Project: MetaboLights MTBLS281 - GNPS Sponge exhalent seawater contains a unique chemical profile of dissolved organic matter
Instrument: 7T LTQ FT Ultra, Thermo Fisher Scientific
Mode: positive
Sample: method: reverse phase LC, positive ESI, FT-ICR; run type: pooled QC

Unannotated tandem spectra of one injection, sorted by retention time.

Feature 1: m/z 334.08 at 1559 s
**33-100%** 315.1271; 316.1231
**8-33%** 179.9064; 246.0972; 248.0995; 271.2498; 273.0258; 274.2216; 275.0766; 287.3015; 288.1089; 289.0015; 289.9744; 292.1019; 298.2322; 305.1026; 306.2222; 317.0144

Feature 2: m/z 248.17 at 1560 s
**33-100%** 230.0995
**8-33%** 174.0679; 178.1755; 189.0961; 202.2365; 203.1964; 204.0596; 205.1642; 206.1384; 213.0891; 220.2334; 231.0376
**0-8%** 177.1094; 180.0089; 187.2300; 207.1881; 218.2570; 245.8554

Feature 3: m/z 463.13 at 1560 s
**33-100%** 419.3548; 444.1065; 445.1340
**8-33%** 321.1233; 357.1583; 390.1320; 401.0964; 403.2231; 404.2059; 409.1841; 417.1873; 417.9417; 420.1835; 426.4533; 427.1245; 428.2483; 434.3844; 446.0911

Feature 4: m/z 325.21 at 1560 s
**33-100%** 269.1759; 307.0945
**8-33%** 265.9819; 268.0991; 279.0539; 281.1831; 283.1102; 289.1032; 297.1341; 308.0584
**0-8%** 147.1579; 202.2139; 216.1700; 239.2245; 241.2146; 261.1358; 267.2680; 280.1300

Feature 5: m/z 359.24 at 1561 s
**33-100%** 341.1485
**8-33%** 259.7267; 277.1449; 287.0442; 297.0503; 300.2471; 313.2032; 314.2838; 315.2174; 316.2778; 317.1631; 323.2016; 327.3830; 331.1681; 332.2113; 340.2641; 342.2639
**0-8%** 302.0825

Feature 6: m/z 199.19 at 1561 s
**33-100%** 181.1346
**8-33%** 67.0353; 70.9715; 72.0575; 82.9356; 83.9984; 94.9535; 96.9325; 100.9498; 112.0734; 122.0413; 130.0545; 138.9235; 153.0040; 155.9464; 158.1250; 182.0240
**0-8%** 99.8774

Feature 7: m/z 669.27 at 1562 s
**33-100%** 343.2838; 453.1015; 493.0290; 522.5689; 557.3073; 605.9084; 607.4107; 623.3669; 625.1288; 633.1989; 650.3267; 651.3724; 654.0881
**8-33%** 334.2934; 347.3009; 396.1696; 611.3165; 636.1686

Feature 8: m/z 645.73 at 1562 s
**33-100%** 609.9453; 627.2988; 628.1856
**8-33%** 338.1455; 395.0861; 432.7148; 449.7924; 454.3201; 528.1288; 543.1970; 547.0419; 560.3707; 576.9048; 587.2480; 599.2678; 601.2068; 607.0251; 609.1516

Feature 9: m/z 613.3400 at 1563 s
**33-100%** 533.1133; 570.4592; 595.0480; 596.0500
**8-33%** 266.1543; 291.1692; 349.1288; 357.2302; 414.1546; 491.4030; 544.7128; 554.3345; 555.0445; 568.6541; 569.2671; 576.9913; 580.9659; 591.9270

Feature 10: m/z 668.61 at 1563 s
**33-100%** 318.2763; 352.0121; 357.1434; 370.2895; 523.4985; 541.3947; 542.2202; 569.1883; 575.7939; 582.6925; 588.4797; 617.8084; 622.2385; 624.1996; 632.1479; 636.4197; 650.3798; 651.1401

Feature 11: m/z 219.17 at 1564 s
**33-100%** 201.0239; 203.1266
**8-33%** 174.9592; 176.1268; 177.0897; 189.0347; 191.1364; 202.0494
**0-8%** 146.9906; 159.0940; 159.9460; 161.0514; 162.0291; 162.9852; 178.0973; 187.1542; 189.9319; 204.0546

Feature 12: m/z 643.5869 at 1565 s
**33-100%** 564.3803; 599.3500; 625.1409; 626.1425
**8-33%** 365.2159; 432.2531; 443.2127; 516.3507; 549.4398; 553.4035; 556.1159; 575.3813; 585.2036; 600.0215; 600.6407; 607.4426; 611.3270; 612.2074

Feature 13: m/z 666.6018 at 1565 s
**33-100%** 649.2979; 650.4967
**8-33%** 340.2864; 348.9825; 434.2501; 439.3343; 451.1563; 504.4871; 506.2144; 581.2132; 603.5408; 605.3125; 621.6373; 622.1774; 622.9666; 639.3005; 640.5709; 648.4168

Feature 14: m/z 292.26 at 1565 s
**33-100%** 219.0940
**8-33%** 233.1362; 274.0844; 275.1885
**0-8%** 189.0134; 231.1332; 232.1101; 234.1075; 246.1777; 247.2814; 248.2052; 250.0949; 251.0853; 256.2380; 262.0492; 264.2289

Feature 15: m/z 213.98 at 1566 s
**33-100%** 157.9969; 172.9585; 186.0786; 196.1390
**8-33%** 139.0994; 153.0427; 154.0511; 167.0587; 168.0385; 170.1399; 171.0661; 171.9582; 185.0574; 195.1550; 197.1138; 198.0885; 199.1978
**0-8%** 157.1098

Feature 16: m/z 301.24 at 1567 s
**33-100%** 241.0389; 259.0035; 283.0371
**8-33%** 227.0924; 242.1482; 255.1817; 256.0765; 258.2386; 273.1991; 284.2231
**0-8%** 185.0236; 216.0272; 229.2275; 232.9847; 239.1183; 240.1735; 274.2414; 287.1028

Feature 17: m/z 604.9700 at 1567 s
**33-100%** 545.2457; 561.1327; 586.2525; 587.1017
**8-33%** 238.1998; 317.0273; 376.2616; 399.1962; 434.3873; 463.2461; 468.1831; 485.2755; 516.3995; 542.2053; 560.3726; 569.5323; 576.8180; 595.7872

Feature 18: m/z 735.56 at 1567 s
**33-100%** 349.1053; 401.2006; 413.2335; 418.0256; 477.2504; 491.3380; 493.0370; 506.9189; 529.5007; 575.1353; 610.8453; 645.3881; 656.1810; 656.9131; 674.9882; 691.6718; 716.9298; 717.4557

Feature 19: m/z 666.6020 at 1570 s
**33-100%** 336.2259; 350.1424; 407.1442; 507.2077; 606.0469; 620.0702; 648.2424; 649.3157
**8-33%** 464.9930; 535.4292; 583.7235; 584.3430; 586.2446; 602.4075; 620.8961; 623.1028; 624.9806; 634.5839

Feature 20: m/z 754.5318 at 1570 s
**33-100%** 695.3329
**8-33%** 571.4254
**0-8%** 409.1432; 422.3668; 549.5592; 562.1810; 614.9405; 656.0696; 680.9736; 686.3084; 724.2430; 736.4319

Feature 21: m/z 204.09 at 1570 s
**33-100%** 125.9925; 167.9472; 186.0256
**8-33%** 138.1712; 176.0978; 187.0220; 189.0802
**0-8%** 83.9351; 122.1558; 144.0548; 148.0880; 149.0493; 159.0990; 160.1249; 161.0851; 162.1097; 163.0660; 175.1903

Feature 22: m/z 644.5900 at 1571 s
**33-100%** 600.1486; 601.2898; 626.1142; 626.8738
**8-33%** 349.1638; 355.1451; 356.1626; 372.0538; 489.2485; 517.0377; 525.1202; 540.1431; 569.3965; 570.7230; 599.0127; 616.1978; 617.1969; 625.5123

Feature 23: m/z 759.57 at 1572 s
**33-100%** 741.0945
**8-33%** 321.1826; 343.3801; 366.0617; 405.0799; 429.4176; 467.1820; 508.5179; 655.2401; 671.4780; 677.5986; 678.1476; 685.2356; 687.2189; 699.2767; 715.2806; 729.8028; 742.4831

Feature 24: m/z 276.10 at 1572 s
**33-100%** 230.2718; 258.1000
**8-33%** 186.0687; 201.0519; 204.9997; 206.1427; 216.1038; 217.1404; 218.1627; 219.8862; 231.1375; 232.0567; 234.2851; 245.1405; 247.1568; 248.0205; 257.1211; 259.0764

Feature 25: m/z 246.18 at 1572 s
**33-100%** 215.1623; 218.1103; 228.1638; 229.2399
**8-33%** 160.1052; 168.1091; 174.1670; 187.0546; 188.1578; 189.1333; 190.1106; 191.0995; 203.1618; 204.0641; 205.1981; 214.0500; 217.1510; 219.1723

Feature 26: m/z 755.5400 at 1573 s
**33-100%** 695.3474; 696.3579
**8-33%** 267.0550; 571.3477; 572.3741; 719.5804; 737.3735
**0-8%** 419.1911; 433.0238; 466.2803; 549.5552; 565.3674; 570.2769; 572.9060; 665.4536; 711.3388; 736.5884; 738.0424

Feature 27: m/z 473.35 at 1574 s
**33-100%** 413.2335; 431.3281; 455.1810
**8-33%** 429.3353; 456.2009
**0-8%** 363.0900; 369.2831; 374.0206; 409.0085; 411.1889; 414.1230; 426.9895; 430.5031; 437.2336; 444.1770; 444.9890; 446.1111; 454.3672

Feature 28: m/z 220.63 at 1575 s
**33-100%** 202.1008; 203.0702; 204.0426
**8-33%** 161.1273; 162.0285; 163.1678; 164.0246; 174.0704; 175.1004; 176.1415; 177.0512; 178.0804; 178.9604; 192.0402; 193.0369
**0-8%** 113.9089; 149.0112; 204.9492

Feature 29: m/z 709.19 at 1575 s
**33-100%** 251.1731; 347.4081; 379.1378; 387.3034; 585.2880; 645.1318; 663.4024; 673.3578; 690.6567; 691.3350; 694.6158
**8-33%** 401.2556; 421.4283; 623.2011; 627.4992; 641.2565; 649.3408; 665.0677

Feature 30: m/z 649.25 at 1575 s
**33-100%** 361.2281; 521.3129; 605.2534; 631.2033
**8-33%** 444.3214; 478.3354; 479.4223; 500.2516; 503.1993; 513.1190; 515.3883; 522.1559; 587.2562; 591.4070; 593.9117; 602.6808; 603.1915; 612.9199

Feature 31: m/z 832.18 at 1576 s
**33-100%** 498.2841; 645.9899; 788.1216; 814.0015
**8-33%** 337.1621; 399.4153; 437.1977; 479.2975; 481.2652; 517.5062; 523.3889; 541.3951; 672.2448; 690.3968; 708.5319; 751.6369; 796.6550; 813.2838

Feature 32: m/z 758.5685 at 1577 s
**33-100%** 381.0658; 396.3935; 427.2934; 476.4215; 478.8215; 487.2368; 620.0771; 628.9804; 678.2945; 684.6337; 686.8306; 690.9334; 701.7501; 713.0754; 715.4500; 729.0386; 740.2593; 741.0060

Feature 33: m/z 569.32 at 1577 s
**33-100%** 551.1217; 552.0735
**8-33%** 317.3252; 341.3235; 413.1790; 419.2509; 423.4578; 441.9686; 466.3277; 496.3924; 501.0277; 510.1851; 511.3453; 524.0676; 525.2934; 526.2936; 533.2936; 540.6771

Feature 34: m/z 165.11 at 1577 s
**33-100%** 124.0318; 148.0841
**8-33%** 83.0632; 123.0746; 137.0252; 147.0567
**0-8%** 92.9923; 109.0242; 109.8853; 112.0008; 119.9894; 121.0849; 122.0336; 136.0954; 138.1604

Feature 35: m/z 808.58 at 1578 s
**33-100%** 360.7025; 391.3026; 446.4040; 451.3083; 459.4008; 461.0883; 462.2589; 478.1643; 510.2295; 584.1686; 590.0706; 691.2388; 692.0994; 718.3298; 762.3260; 764.1833; 772.5726; 790.1428

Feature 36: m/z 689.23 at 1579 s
**33-100%** 661.0912; 670.5504; 671.4983
**8-33%** 381.2585; 391.3802; 407.4538; 461.3254; 528.0745; 564.0479; 578.1904; 580.6628; 626.3426; 632.4742; 642.8691; 644.8885; 653.2460; 660.5045; 669.8004

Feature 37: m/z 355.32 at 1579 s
**33-100%** 313.2232; 314.2231
**8-33%** 295.2833; 310.1956; 311.1956; 331.0793; 332.1037; 337.0890; 338.2053
**0-8%** 266.9781; 281.1793; 283.1741; 296.2184; 298.0975; 309.1273; 312.1213; 327.1124; 328.1513

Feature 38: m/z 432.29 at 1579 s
**33-100%** 391.2070; 414.2162; 415.2884
**8-33%** 291.1692; 306.1207; 350.1167; 351.1679; 370.2467; 372.1026; 373.0985; 387.2618; 388.1604; 389.2107; 390.3877; 403.1109; 404.3687; 405.3574; 408.9606

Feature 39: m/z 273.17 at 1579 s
**33-100%** 241.1285; 255.0775
**8-33%** 199.2226; 213.0731; 214.0952; 217.1440; 227.2790; 228.1105; 229.1312; 230.2122; 231.1231; 242.9062; 245.1743; 256.0851; 258.2170
**0-8%** 114.0362; 188.2146; 190.1820

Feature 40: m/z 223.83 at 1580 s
**33-100%** 176.9581; 182.8343; 205.0799; 206.0747
**8-33%** 163.1123; 164.0384; 165.0399; 178.0914; 179.2177; 181.0270; 181.9232; 194.8393; 196.0835; 207.0729
**0-8%** 120.9539; 124.0512; 180.1036; 194.0031

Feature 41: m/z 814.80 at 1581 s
**33-100%** 754.5851; 796.3475; 797.0488
**8-33%** 309.1218; 406.2287; 434.3386; 558.3535; 561.3632; 602.2827; 685.7830; 687.7551; 710.9979; 716.3753; 725.1359; 734.1602; 753.9662; 756.9311; 776.6561

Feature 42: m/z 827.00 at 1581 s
**33-100%** 367.9153; 429.1880; 434.4161; 472.2648; 479.4909; 492.3387; 528.1525; 553.2687; 560.9886; 733.7125; 758.9844; 766.9936; 768.2114; 782.2029; 790.4088; 798.3899; 808.1743; 809.1983

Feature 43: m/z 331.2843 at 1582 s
**33-100%** 313.1784
**8-33%** 313.7016; 314.2908
**0-8%** 232.2046; 233.0029; 238.9338; 251.0594; 257.2608; 273.1011; 275.1694; 285.2162; 286.2791; 287.1064; 288.0469; 295.1857; 299.0623; 303.0554; 303.9507

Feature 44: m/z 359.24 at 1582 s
**33-100%** 341.1409; 342.1741
**8-33%** 222.2149; 248.2124; 271.1936; 285.1150; 287.0596; 298.1811; 299.0737; 300.2443; 302.1972; 313.2225; 314.0348; 315.2162; 316.0395; 331.1637; 332.1387; 340.0285

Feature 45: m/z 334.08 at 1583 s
**33-100%** 315.2699; 316.0779
**8-33%** 202.1129; 260.2174; 262.2878; 272.1259; 274.2255; 275.1254; 288.0468; 289.1569; 290.2126; 293.1382; 302.0669; 306.1489; 317.1676
**0-8%** 204.0928; 276.2922; 305.2353

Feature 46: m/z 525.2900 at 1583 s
**33-100%** 481.3706; 507.2319
**8-33%** 341.1806; 373.9960; 379.2649; 423.0677; 437.1694; 463.2939; 465.3658; 466.2887; 467.2711; 479.3520; 482.1606; 483.2642; 489.1920; 497.4865; 508.1839; 515.7550

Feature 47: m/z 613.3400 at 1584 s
**33-100%** 553.1464; 595.2636; 596.1588
**8-33%** 261.8869; 398.1339; 401.1853; 413.2491; 469.6924; 493.2790; 509.1783; 541.4830; 549.5323; 567.0970; 569.1035; 577.1913; 578.4205; 585.1805; 604.2480

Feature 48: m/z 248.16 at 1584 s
**33-100%** 230.1023; 231.0709
**8-33%** 188.0589; 188.9991; 192.0857; 202.0636; 202.9164; 204.1192; 205.1288; 206.1493; 218.1117; 220.2486; 233.1970
**0-8%** 125.0109; 150.1750; 176.1970; 207.0729; 219.0555

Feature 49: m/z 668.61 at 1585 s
**33-100%** 650.2298; 651.2759
**8-33%** 390.2384; 396.0463; 413.8028; 450.3708; 506.9845; 515.3369; 523.2885; 530.0241; 589.4130; 597.4066; 607.1980; 609.3013; 624.2164; 626.2225; 633.6065; 640.5337

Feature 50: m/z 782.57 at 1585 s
**33-100%** 372.0075; 412.9997; 456.1932; 532.3363; 596.0593; 663.2753; 719.2403; 738.3730; 764.2905
**8-33%** 369.0575; 406.3203; 415.4946; 443.9330; 666.2624; 722.2516; 725.4539; 755.3859; 765.2349

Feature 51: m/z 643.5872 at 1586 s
**33-100%** 607.4858; 625.2993; 626.1722
**8-33%** 272.9947; 351.1812; 439.4628; 473.3602; 478.3018; 488.0809; 515.5046; 563.2445; 574.9606; 575.5146; 598.4321; 598.9822; 599.6232; 614.3203; 616.3315

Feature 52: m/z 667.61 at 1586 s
**33-100%** 359.1826; 398.2245; 474.3875; 547.1824; 593.0308; 599.6600; 605.1262; 623.3602; 631.2083; 639.1485; 649.4191
**8-33%** 313.1848; 481.1326; 497.1359; 541.1833; 608.8588; 625.7968; 640.3075

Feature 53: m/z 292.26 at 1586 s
**33-100%** 219.1675; 274.0840
**8-33%** 246.1310; 275.0979
**0-8%** 220.1184; 222.7426; 232.1209; 233.0893; 234.2257; 246.9915; 248.1447; 249.0135; 250.2324; 250.9889; 256.2267; 262.1055; 264.2133; 265.1389

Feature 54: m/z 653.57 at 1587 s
**33-100%** 635.2333
**8-33%** 313.0258; 333.1851; 491.2842; 528.4180; 547.1182; 549.1487; 595.1654; 609.3011; 617.3839; 618.1365; 636.3030
**0-8%** 429.1112; 437.1238; 552.2278; 612.2979; 615.1641; 626.5714

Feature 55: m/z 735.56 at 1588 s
**33-100%** 265.1982; 413.2076; 437.4023; 441.1113; 675.2989; 676.7493; 688.9833; 712.4668; 717.1840; 718.3706
**8-33%** 321.9696; 356.9279; 361.1697; 371.0564; 415.8268; 575.1082; 656.2347; 671.3816

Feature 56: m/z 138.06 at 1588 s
**33-100%** 95.9181; 109.9744; 119.8443
**8-33%** 120.8976
**0-8%** 68.9391; 94.9115; 109.1261

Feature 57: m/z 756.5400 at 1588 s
**33-100%** 423.5102; 696.6204; 697.4443; 738.2383
**8-33%** 300.1449; 340.1172; 372.1580; 464.9992; 551.3016; 568.3262; 573.4115; 629.1448; 674.4055; 688.1649; 701.3033; 710.2040; 711.2285; 739.0608

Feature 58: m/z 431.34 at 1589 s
**33-100%** 413.2631
**8-33%** 414.2595
**0-8%** 303.3479; 328.1471; 351.0587; 371.2614; 372.0176; 374.2067; 385.1275; 386.2654; 387.2411; 388.1993; 389.3536; 395.2971; 400.1363; 401.2252; 403.1888; 404.3121

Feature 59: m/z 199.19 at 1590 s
**33-100%** 171.0099; 181.1626
**8-33%** 69.0364; 81.0048; 83.0122; 98.0455; 110.9429; 125.0340; 138.9221; 139.9327; 143.0369; 153.0983; 157.0696; 158.1480; 182.0526; 183.9492
**0-8%** 97.0567; 128.9306

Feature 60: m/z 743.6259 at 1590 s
**33-100%** 603.3970; 701.1030; 716.8297; 725.9900; 726.5911; 727.1719
**8-33%** 312.1988; 347.3190; 353.2241; 390.2758; 445.4588; 534.5076; 652.2342; 672.9292; 684.4695; 699.7762; 700.2797; 707.9000

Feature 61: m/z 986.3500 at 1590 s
**33-100%** 655.5175; 691.5400; 933.4979; 957.7084; 967.5726
**8-33%** 421.4172; 519.3238; 536.7010; 568.1157; 584.0467; 606.7620; 617.4572; 632.2480; 639.2607; 661.3348; 774.5259; 814.3653; 895.3575

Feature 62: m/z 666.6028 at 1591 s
**33-100%** 631.0284; 647.9805
**8-33%** 366.4132; 390.3196; 402.0940; 417.0450; 440.1270; 491.0102; 525.1343; 569.2025; 585.4746; 593.6182; 595.6140; 604.2316; 621.5742; 623.1639; 648.5583; 649.1949

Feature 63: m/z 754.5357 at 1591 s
**33-100%** 695.3610
**8-33%** 571.4196
**0-8%** 346.2792; 356.1140; 405.2441; 421.3648; 498.5647; 604.4522; 695.9278; 711.1450; 736.1312; 737.4801

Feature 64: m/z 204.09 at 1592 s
**33-100%** 126.0069; 167.9270; 185.9999
**8-33%** 138.0000; 147.9507; 160.1014; 162.1657; 176.1158; 187.0660; 189.0296
**0-8%** 83.9351; 134.0428; 134.9839; 143.8983; 145.8576; 163.0191

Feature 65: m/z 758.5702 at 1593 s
**33-100%** 441.2361; 491.7129; 545.3351; 563.5409; 679.2609; 698.0864; 741.3586
**8-33%** 341.2996; 381.2686; 413.2418; 428.3182; 445.3898; 660.1405; 699.0308; 712.8135; 722.9654; 740.8303; 749.9084

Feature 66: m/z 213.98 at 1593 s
**33-100%** 172.0303; 172.8555; 195.9626
**8-33%** 110.8917; 140.1236; 152.9523; 154.0437; 157.1215; 157.8528; 167.0822; 168.1001; 171.0781; 185.1495; 185.8543; 195.0885; 197.1050; 198.1575; 199.0838

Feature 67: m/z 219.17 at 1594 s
**33-100%** 201.0252; 203.0293
**8-33%** 161.0229; 174.0635; 176.9805; 178.1116; 189.1951; 191.0696; 192.1393; 202.1435
**0-8%** 137.0086; 147.9353; 160.0747; 162.0484; 175.0869; 190.1436; 204.0337; 205.1561

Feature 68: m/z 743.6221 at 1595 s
**33-100%** 725.3170
**8-33%** 411.3727; 447.2410; 449.1218; 684.5251; 697.2916; 699.3740; 706.8013; 708.3998; 726.3008
**0-8%** 294.1982; 393.1040; 395.2409; 435.2298; 448.0713; 485.1703; 547.3646; 711.0947

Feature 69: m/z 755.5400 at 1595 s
**33-100%** 696.3282
**8-33%** 571.4483; 572.4022; 695.4990; 709.1353; 737.1373
**0-8%** 407.3564; 454.2002; 466.2233; 472.2392; 580.2555; 596.5542; 675.1924; 676.0065; 693.6447; 711.2382; 725.2646; 738.0632

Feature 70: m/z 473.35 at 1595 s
**33-100%** 413.2610; 431.2967; 455.2010
**8-33%** 427.2683; 429.1255; 430.2626; 456.1978
**0-8%** 345.3422; 361.1826; 411.2021; 412.2883; 414.2757; 415.3489; 428.2461; 437.3223; 438.2737; 445.1642; 446.0344

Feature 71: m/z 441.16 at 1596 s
**33-100%** 397.1445; 422.1616; 423.1504
**8-33%** 240.0936; 353.1677; 377.2403; 378.2766; 380.0484; 381.1874; 383.2635; 395.1641; 398.4572; 405.1814; 413.2698; 424.2468
**0-8%** 343.3172; 369.1226; 379.2558

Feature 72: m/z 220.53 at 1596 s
**33-100%** 178.0883; 202.0876; 203.0925; 204.0918
**8-33%** 137.1185; 150.1202; 160.0331; 162.1989; 164.0623; 165.0004; 174.1113; 177.0964; 179.0744; 190.1725; 191.1510; 192.0024; 193.2307; 205.1490

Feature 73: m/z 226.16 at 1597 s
**33-100%** 184.2157; 208.1713
**8-33%** 141.1527; 165.9641; 170.1163; 179.9731; 184.9956; 198.2054; 208.9838
**0-8%** 114.9152; 152.0307; 155.8643; 164.9650; 167.1021; 182.0011; 195.0752; 197.1327; 211.1203

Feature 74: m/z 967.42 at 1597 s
**33-100%** 513.4077; 680.0110; 759.8342; 886.5931; 906.2607; 909.3655; 930.8096; 938.8378
**8-33%** 500.8862; 563.7018; 626.6940; 679.3138; 723.0676; 731.2977; 832.6949; 948.0834; 949.6249
